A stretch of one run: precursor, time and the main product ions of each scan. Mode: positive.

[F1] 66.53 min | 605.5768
```text
93.069/1486;
95.084/10000;
96.088/1164;
97.100/8341;
107.084/1382;
109.100/7124;
110.103/1092;
111.115/4578;
121.100/4562;
122.103/1023;
123.115/3900;
135.115/4816;
136.118/1036;
137.131/1772;
149.130/2585;
151.146/1364;
163.146/1113;
247.239/1668;
248.242/910;
264.265/868;
265.250/3289;
266.252/1666
```

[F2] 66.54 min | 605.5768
```text
137.090/944;
151.152/1864;
247.204/3955;
248.285/937;
263.188/1317;
265.302/10000;
266.256/5602;
267.318/5248;
321.388/2680;
323.316/1904;
339.346/1110;
341.269/1804;
345.325/1409;
350.311/1077;
405.444/950;
426.443/954;
521.414/1569;
531.683/1421;
532.631/1089;
544.462/930;
587.624/3162;
588.559/2084
```

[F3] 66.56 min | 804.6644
```text
184.016/10000;
185.010/2546;
185.977/1003;
540.701/105;
619.608/160;
621.722/113;
745.609/104;
761.632/111;
786.925/236
```

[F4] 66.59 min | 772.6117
```text
184.016/10000;
324.262/246;
472.110/707;
498.700/149;
504.542/610;
506.455/228;
508.154/606;
521.423/1058;
532.536/358;
617.640/138;
644.580/183;
648.883/255;
712.389/284;
713.598/337;
728.558/473;
730.822/208;
749.684/147;
752.971/152;
754.846/905;
756.562/368
```

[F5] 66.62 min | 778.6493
```text
124.998/269;
184.071/10000;
185.074/2496;
186.075/1000;
654.606/131
```

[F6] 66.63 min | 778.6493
```text
184.072/10000;
184.977/2896;
186.022/1154;
387.379/193;
389.409/166;
390.257/122;
392.381/382;
539.614/111;
593.503/369;
632.722/108;
637.765/251;
654.694/1384;
718.576/101;
742.698/115;
743.739/349;
760.792/346;
769.233/216;
769.879/148
```

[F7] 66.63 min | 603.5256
```text
93.069/1044;
95.084/5488;
97.100/2842;
107.084/1182;
109.100/3779;
111.079/318;
111.116/1528;
113.095/353;
121.100/3428;
123.115/1638;
125.131/281;
135.115/3335;
137.131/740;
149.130/1827;
151.146/742;
153.125/427;
163.146/901;
165.162/684;
177.161/388;
247.239/1732;
265.249/3987;
603.526/10000
```

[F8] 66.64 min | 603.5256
```text
135.044/1009;
137.114/332;
149.119/414;
151.138/312;
163.143/439;
165.159/1010;
176.051/254;
219.209/232;
237.129/304;
247.236/1827;
248.192/233;
251.179/225;
264.233/445;
265.229/10000;
266.331/782;
303.242/266;
320.263/474;
321.299/2490;
323.361/218;
529.586/2488;
530.508/434;
547.515/560
```

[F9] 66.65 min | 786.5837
```text
184.034/10000;
185.108/287;
281.156/194;
370.364/179;
392.424/1896;
395.270/710;
467.454/370;
476.677/344;
503.435/257;
564.931/272;
603.781/293;
640.978/253;
661.152/280;
663.557/182;
670.425/286;
688.375/438;
726.822/673;
744.951/606;
758.320/485;
758.950/196;
768.227/493;
768.837/1615
```

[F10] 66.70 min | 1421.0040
```text
478.993/6787;
583.603/10000;
700.180/7417;
702.879/2137;
728.602/7285;
808.552/9561;
811.504/7021;
813.720/8286;
862.095/3682;
1381.544/6313;
1399.475/3938;
1402.267/4507
```

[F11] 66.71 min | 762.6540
```text
95.084/479;
97.100/141;
107.084/106;
109.100/474;
121.100/262;
123.115/211;
124.998/252;
127.110/408;
135.115/248;
137.131/135;
149.130/149;
155.141/126;
184.071/10000;
185.074/839;
186.075/339;
263.233/260;
265.249/243;
463.372/1141;
465.387/1447;
491.403/415;
573.480/356;
601.510/895
```

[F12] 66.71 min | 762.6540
```text
184.068/10000;
185.079/1222;
186.104/4977;
340.956/2545;
421.416/2572;
510.100/1405;
524.519/2616;
551.406/2957;
566.619/1643;
581.196/1384;
589.011/1197;
607.444/2831;
617.112/2022;
646.860/1296;
664.997/2337;
671.722/2713;
726.914/2796;
737.209/1997;
743.998/1824;
744.914/2527;
745.546/5577;
750.526/1873
```

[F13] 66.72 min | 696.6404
```text
95.084/374;
106.878/173;
109.100/181;
133.084/637;
155.032/159;
218.020/195;
266.281/287;
282.311/312;
284.287/278;
294.311/1666;
311.290/3979;
312.322/2433;
313.273/201;
384.378/781;
423.375/260;
503.938/189;
586.540/170;
660.654/965;
678.667/10000;
696.640/751
```

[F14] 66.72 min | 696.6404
```text
310.373/122;
311.247/1865;
312.284/274;
313.234/880;
384.444/133;
423.422/1068;
451.416/105;
579.599/103;
636.479/106;
660.727/451;
661.658/1676;
678.730/10000;
679.568/2323;
680.496/191
```

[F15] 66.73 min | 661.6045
```text
93.069/656;
95.084/10000;
97.100/6069;
107.084/516;
109.100/7339;
111.115/2759;
121.100/1436;
123.115/4004;
125.131/696;
135.115/1384;
137.131/1748;
141.125/370;
149.130/902;
151.146/709;
163.146/371;
165.161/459;
221.223/347;
239.233/1437;
292.295/510;
331.331/1111;
349.342/2595;
661.603/8755
```

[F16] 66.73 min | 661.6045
```text
165.178/213;
221.184/242;
239.202/1619;
247.285/219;
265.208/860;
292.304/279;
293.277/346;
297.286/279;
303.344/262;
321.356/1043;
323.331/188;
331.329/1903;
349.346/10000;
377.387/976;
387.317/530;
405.379/4351;
433.514/332;
569.627/466;
587.737/1358;
605.549/381;
642.733/545;
643.683/1368
```

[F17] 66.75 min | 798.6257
```text
184.052/2195;
306.276/124;
500.383/178;
591.812/836;
593.324/170;
615.627/232;
711.591/237;
738.895/474;
739.730/10000;
740.960/319;
742.704/153;
751.811/220;
781.035/219;
789.831/202
```

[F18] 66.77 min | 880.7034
```text
183.978/10000;
185.029/678;
185.986/113;
453.493/154;
576.535/116;
592.609/439;
593.724/129;
697.727/265;
739.702/2484;
820.725/242;
821.748/822;
837.658/196;
853.536/165;
862.756/406
```

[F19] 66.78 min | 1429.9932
```text
431.108/6356;
550.609/4972;
655.845/5200;
735.821/3647;
769.504/6406;
827.900/6221;
830.281/1956;
851.255/7620;
852.592/4152;
853.625/9982;
854.687/8687;
881.554/2437;
915.638/3363;
950.050/4932;
963.621/4630;
1061.686/4146;
1185.048/6714;
1258.884/5718;
1382.212/2190;
1399.973/5647;
1411.552/10000;
1412.349/4575
```

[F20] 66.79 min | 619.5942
```text
95.084/2793;
97.100/10000;
99.116/198;
107.084/229;
109.100/2233;
111.115/5420;
121.100/643;
123.115/1398;
125.131/1368;
135.115/739;
137.131/589;
149.131/343;
151.146/363;
165.162/219;
239.233/698;
297.275/490;
316.894/340;
321.310/362;
345.347/218;
354.908/192;
363.358/316;
619.593/2549
```

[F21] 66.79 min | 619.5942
```text
135.105/485;
137.127/340;
149.092/482;
177.059/318;
205.161/447;
219.105/710;
233.191/469;
247.161/436;
263.220/581;
275.211/334;
281.200/707;
289.295/335;
297.331/417;
303.330/307;
307.208/308;
309.237/406;
345.324/4851;
363.332/10000;
373.403/525;
379.405/345;
391.355/959;
601.570/841
```

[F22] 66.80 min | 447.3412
```text
141.118/7861;
194.160/140;
209.127/188;
231.118/234;
235.219/219;
237.172/225;
257.211/135;
275.289/282;
289.118/10000;
291.274/175;
307.136/2664;
311.253/150;
338.024/212;
359.052/173;
385.308/149;
391.241/144;
403.243/169;
411.448/365;
429.344/1593;
430.282/173;
430.930/278;
440.509/286
```

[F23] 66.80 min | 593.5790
```text
95.084/4595;
97.100/3035;
99.116/1776;
109.100/3313;
111.115/1616;
113.131/1042;
123.115/1978;
125.131/575;
127.146/577;
137.131/1185;
141.162/714;
151.146/549;
221.223/432;
239.233/2422;
257.244/992;
297.274/1967;
309.322/1031;
310.306/3809;
327.333/1345;
353.338/474;
398.990/504;
593.578/10000
```

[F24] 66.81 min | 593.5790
```text
124.915/1480;
141.081/1110;
155.104/1141;
169.062/2919;
183.191/4852;
193.038/926;
197.242/4441;
210.080/938;
211.178/2246;
225.237/2008;
239.207/1226;
263.242/3318;
298.369/1740;
309.313/1134;
310.220/1165;
311.238/1789;
319.347/3861;
337.375/10000;
341.069/1749;
528.439/1163;
575.321/5152;
576.356/2202
```

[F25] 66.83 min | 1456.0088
```text
576.797/1170;
602.759/1294;
606.794/447;
771.430/2010;
802.302/2593;
831.674/1785;
849.446/3103;
850.470/3362;
851.537/1433;
852.684/10000;
853.415/4290;
854.598/1459;
860.580/920;
873.891/1236;
875.626/3584;
877.629/2964;
878.600/1068;
880.538/548;
881.430/8618;
1380.313/1506;
1394.579/516;
1437.823/5366
```

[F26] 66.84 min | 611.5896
```text
193.084/3797;
253.076/2321;
299.066/1209;
330.291/4299;
387.464/3681;
492.080/5793;
537.657/10000;
572.402/1276;
587.375/3832;
593.450/6503;
594.287/3719;
595.241/5046
```

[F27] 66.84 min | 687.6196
```text
93.069/570;
95.084/4080;
97.100/2546;
107.084/600;
109.100/3044;
111.115/1344;
121.100/1963;
123.115/1614;
135.115/1992;
137.131/681;
149.130/1061;
151.146/468;
163.146/446;
165.162/368;
247.239/651;
265.249/1331;
292.296/448;
315.264/349;
320.327/583;
331.331/495;
349.342/1744;
687.619/10000
```

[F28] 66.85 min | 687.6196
```text
247.174/754;
265.228/3177;
292.298/534;
293.294/563;
320.341/717;
321.270/1430;
331.340/1638;
349.338/10000;
357.342/728;
375.437/1434;
377.456/720;
387.349/606;
391.369/876;
405.389/4874;
419.349/532;
423.430/919;
431.379/1983;
595.757/541;
613.651/2944;
631.739/684;
668.736/1090;
669.672/3639
```

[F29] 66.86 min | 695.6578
```text
184.077/1432;
311.247/9383;
312.303/1707;
363.302/1321;
394.922/1436;
397.363/1796;
443.335/1478;
467.460/1105;
471.458/1190;
540.375/1612;
567.866/1172;
607.482/1623;
621.621/1776;
635.564/3329;
637.507/1825;
638.670/2142;
639.556/1273;
660.582/2507;
677.498/9608;
678.609/10000;
679.526/9764;
688.135/1153
```

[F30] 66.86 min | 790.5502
```text
184.002/10000;
185.122/773;
420.506/521;
493.362/382;
505.370/304;
524.457/291;
526.459/306;
591.406/473;
600.553/861;
601.686/771;
605.684/9834;
627.695/291;
629.698/603;
646.597/291;
649.622/1359;
662.447/369;
663.451/884;
665.861/413;
666.657/389;
731.679/2318;
772.720/1173;
773.801/1689
```

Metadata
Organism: Homo sapiens
Mass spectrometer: LTQ Orbitrap Velos
Preparation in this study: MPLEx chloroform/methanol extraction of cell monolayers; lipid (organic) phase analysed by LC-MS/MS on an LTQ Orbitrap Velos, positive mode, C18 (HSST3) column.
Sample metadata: time: 7 h; extract: MPLEx chloroform/methanol, organic phase (lipids); material: cultured lung cells, lipid extract; treatment: pandemic H1N1 influenza virus (Cal04); strain: Calu-3; method: lipidomics LC-MS/MS, positive mode, C18 column, LTQ Orbitrap Velos
Study: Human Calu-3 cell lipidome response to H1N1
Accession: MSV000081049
